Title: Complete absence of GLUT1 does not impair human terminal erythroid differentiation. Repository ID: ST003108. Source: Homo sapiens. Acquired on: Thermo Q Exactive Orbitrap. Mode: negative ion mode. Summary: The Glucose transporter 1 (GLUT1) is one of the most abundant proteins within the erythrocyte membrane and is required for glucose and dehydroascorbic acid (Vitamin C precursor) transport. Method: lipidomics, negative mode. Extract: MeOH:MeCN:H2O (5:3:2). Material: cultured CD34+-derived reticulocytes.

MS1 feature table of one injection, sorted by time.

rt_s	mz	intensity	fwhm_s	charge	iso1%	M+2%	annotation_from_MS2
59	391.153	6.3e5	4	1	19	6
60	293.176	4.5e7	4	1	19	2
60	236.105	1.5e7	4	1	14	1
60	221.154	9.8e6	4	1	16	1
60	220.146	2.0e6	4	-	-	-
60	375.179	1.9e6	4	1	22	3
60	329.152	5.6e5	4	1	20	30
60	587.359	4.1e5	3	1	37	9
60	192.115	3.3e5	4	1	12	-
60	393.101	3.1e5	4	1	27	-
60	351.134	2.6e5	4	1	15	35
60	356.172	2.3e5	4	1	27	-
60	185.554	2.1e5	4	-	-	-
60	134.893	1.0e6	17	-	-	-
60	277.181	6.8e5	4	1	20	-
60	153.867	2.0e5	5	-	-	-
61	136.890	3.7e5	17	-	-	-
61	180.859	2.9e5	28	-	-	-
63	237.091	6.4e6	9	1	9	4
63	319.094	3.1e5	8	-	-	-
64	306.076	3.1e5	8	1	11	-
64	153.867	2.3e5	5	-	-	-
65	195.138	2.3e5	4	1	14	-
68	318.980	2.9e5	3	1	8	-
69	407.280	2.2e5	3	1	28	-
71	673.187	1.4e6	3	1	40	9
71	157.122	3.2e6	4	1	10	-
73	263.165	3.4e5	3	1	17	-
77	309.171	2.6e5	3	1	18	-
78	249.149	2.1e6	3	1	15	1
78	247.170	3.8e5	3	1	19	-	C16H23O2-
79	223.134	3.3e6	2	1	14	1	C13H19O3-
79	195.138	2.8e5	3	1	12	-
80	193.086	2.4e5	4	1	11	-
82	190.099	2.7e5	3	1	12	-
82	247.170	5.0e5	3	1	17	-	C16H23O2-
85	223.028	8.2e6	3	1	1	10
85	239.059	3.7e6	3	1	2	10
85	224.027	1.1e6	3	1	9	8
85	240.058	4.7e5	3	1	12	8
85	368.977	5.9e5	2	1	8	-
85	412.967	2.2e5	2	-	-	-
86	349.202	3.5e5	2	1	21	-
87	471.260	2.8e5	3	1	24	-
89	247.170	4.1e6	4	1	18	-
89	265.181	2.2e6	4	1	17	-	C16H25O3-
89	277.662	1.1e6	4	-	-	-
89	276.696	4.9e5	4	-	-	-
89	276.704	4.8e5	4	-	-	-
89	309.171	2.4e5	6	-	-	-
89	255.196	2.1e5	5	-	-	-
90	277.180	8.4e8	4	1	19	2
90	577.351	4.4e6	4	1	46	-
90	359.184	4.2e6	4	1	22	-
90	213.572	3.1e6	4	-	-	-
90	231.175	3.1e6	4	1	11	-
90	205.159	2.8e6	4	1	15	-
90	299.162	2.0e6	4	1	19	-
90	275.165	1.8e6	4	1	15	94
90	315.136	1.5e6	4	1	21	-
90	233.190	1.5e6	4	1	22	-
90	593.325	1.4e6	4	-	-	-
90	362.158	1.2e6	4	-	-	-
90	158.974	8.4e5	6	-	-	-
90	453.143	7.5e5	4	-	-	-
90	454.140	7.0e5	4	1	38	-
90	146.965	6.7e5	27	-	-	-
90	419.192	6.0e5	4	1	36	-
90	211.557	5.8e5	4	-	-	-
90	291.160	5.5e5	4	-	-	-
90	435.169	5.4e5	4	-	-	-
90	377.105	5.1e5	4	-	-	-
90	375.158	4.0e5	4	-	-	-
90	378.132	3.4e5	4	-	-	-
90	232.183	2.6e5	4	-	-	-
90	175.112	2.2e5	4	-	-	-
90	397.140	2.2e5	4	-	-	-
91	293.176	2.3e6	4	1	20	-	C17H25O4-
92	217.003	1.5e6	121	-	-	-
92	201.025	1.4e6	120	-	-	-
92	364.249	3.2e5	2	-	-	-
95	249.149	3.3e5	2	1	14	-
95	171.138	1.4e6	3	1	11	-
99	289.181	2.2e5	3	1	20	-
101	263.165	4.8e5	2	1	18	-
102	339.120	5.9e5	5	1	15	3
102	395.243	5.9e7	2	1	24	4
102	458.239	5.3e6	2	1	26	5
102	431.220	1.9e6	2	1	25	32
102	235.973	1.9e6	111	-	-	-
102	234.976	1.3e6	116	-	-	-
102	351.120	7.4e5	5	1	16	3
102	236.971	5.5e5	104	-	-	-
102	479.276	5.5e5	2	1	30	4
102	477.248	4.5e5	3	1	25	-
102	525.249	3.5e5	6	1	35	7
102	391.286	2.1e5	5	1	25	-
103	393.228	1.4e6	3	1	23	19	C22H33O6-
105	351.218	4.5e5	2	1	22	-
106	194.082	7.3e5	3	1	11	-
107	269.212	6.2e5	20	1	17	-
108	271.228	7.0e5	14	-	-	-
110	265.148	4.0e6	3	1	13	4
112	297.153	3.5e6	3	1	17	4
112	185.154	5.5e5	11	1	13	-
115	295.228	2.3e5	3	1	20	-
115	537.322	2.3e5	2	1	36	-
116	313.079	5.1e5	3	-	-	-
116	297.047	3.0e5	3	-	-	-
117	309.174	7.5e5	3	1	15	-
118	422.328	9.9e5	3	1	27	5
118	233.154	1.2e6	3	1	17	-
120	353.200	4.6e5	3	1	19	-
121	311.169	1.0e7	3	1	19	4
121	397.226	2.8e5	3	1	19	-
121	376.226	8.2e5	9	1	19	2
121	544.268	2.9e5	2	1	28	-
122	271.228	6.6e5	3	1	17	-
122	291.200	2.0e5	3	1	15	-
124	429.333	2.7e5	2	1	25	-
125	199.170	5.3e6	3	1	13	1
126	365.233	3.8e5	2	1	24	-
127	293.179	1.4e6	3	1	15	5
127	507.273	2.4e5	5	-	-	-
128	271.228	1.3e6	3	1	17	-	C16H31O3-
129	325.184	1.1e7	3	1	20	4
129	243.899	1.1e6	33	-	-	-
129	245.895	4.4e5	27	-	-	-
129	244.897	4.4e5	32	1	4	-
129	198.904	2.4e5	35	-	-	-
129	250.145	4.4e5	2	1	14	-
129	299.259	1.1e6	8	1	21	2
130	539.338	5.5e5	3	1	35	-
130	557.349	4.3e5	2	1	36	8
130	339.181	3.3e5	2	1	21	-
130	263.165	2.9e5	2	1	18	-
130	620.344	2.1e5	2	1	37	-
130	666.060	2.7e6	5	1	47	14
132	378.241	5.8e6	7	1	21	2
132	297.243	1.9e6	6	1	20	2
132	158.974	8.4e5	5	-	-	-
132	669.401	6.2e5	2	1	40	10
133	337.206	3.4e5	3	1	18	-
133	602.347	2.6e5	2	1	35	-
133	165.040	3.8e5	3	1	5	7
133	149.008	2.7e5	3	-	-	-
133	450.359	2.5e5	3	1	38	-
134	539.338	1.2e6	2	1	37	7
134	638.331	4.4e5	3	1	33	9
134	524.278	4.2e5	4	1	31	5
135	381.232	2.3e5	2	1	15	-
135	339.200	6.6e6	3	1	21	4
135	500.278	3.8e6	4	1	27	5
135	158.974	8.9e5	4	-	-	-
136	578.346	1.3e6	2	1	32	6
136	213.185	9.7e5	5	1	14	-
136	509.288	3.2e5	5	1	27	-
137	597.344	2.6e5	4	1	40	-
137	528.273	4.9e5	3	1	31	-
137	313.239	2.4e5	3	-	-	-
139	205.159	8.3e6	3	1	15	1
139	599.359	7.7e6	3	1	37	8
139	662.355	3.4e6	3	1	39	9
139	380.257	9.7e5	10	1	22	3
139	683.392	7.1e5	3	1	41	11
139	526.294	6.7e5	6	1	30	4
139	635.336	3.8e5	3	1	40	35
139	759.342	3.3e5	3	1	52	-
139	347.259	2.1e5	2	-	-	-
140	755.438	3.4e5	2	1	48	14
141	321.211	2.3e5	2	1	17	-
141	464.278	6.5e5	2	1	25	-	LPE 17:1, C22H44NO7P [M-H]-
141	604.362	2.1e5	3	1	36	-
142	480.309	1.2e6	2	1	24	-
142	684.410	3.0e5	2	-	-	-
142	281.249	2.4e5	6	1	20	-
142	557.321	2.1e5	2	1	28	-
142	554.346	1.3e7	2	1	29	6
143	299.259	2.8e6	3	1	19	-
143	750.407	7.1e5	6	1	43	13
143	729.384	4.4e5	2	1	36	-
143	610.336	4.1e5	3	1	32	-
143	847.394	2.1e5	4	1	57	17
143	652.383	2.0e5	6	1	31	28
143	599.320	8.6e6	3	1	30	7	LPI 18:0, C27H53O12P [M-H]-
143	524.299	2.8e6	3	1	28	-	LPS 18:0, C24H48NO9P [M-H]-
143	654.363	1.5e6	3	1	35	-
143	640.347	5.6e5	4	1	33	-
143	299.202	4.0e5	3	-	-	-
143	608.321	3.7e5	3	1	26	-
143	538.315	3.3e5	3	-	-	-
143	475.321	3.1e5	3	-	-	-
143	568.326	2.2e5	3	-	-	-
144	473.282	6.6e6	3	1	31	6
144	452.278	2.4e6	3	1	23	4
144	622.336	1.3e6	3	1	34	11
144	582.341	4.6e5	3	1	31	-
144	489.278	4.1e5	2	-	-	-
145	227.201	3.3e7	4	1	15	1
145	580.362	3.0e6	4	1	32	6
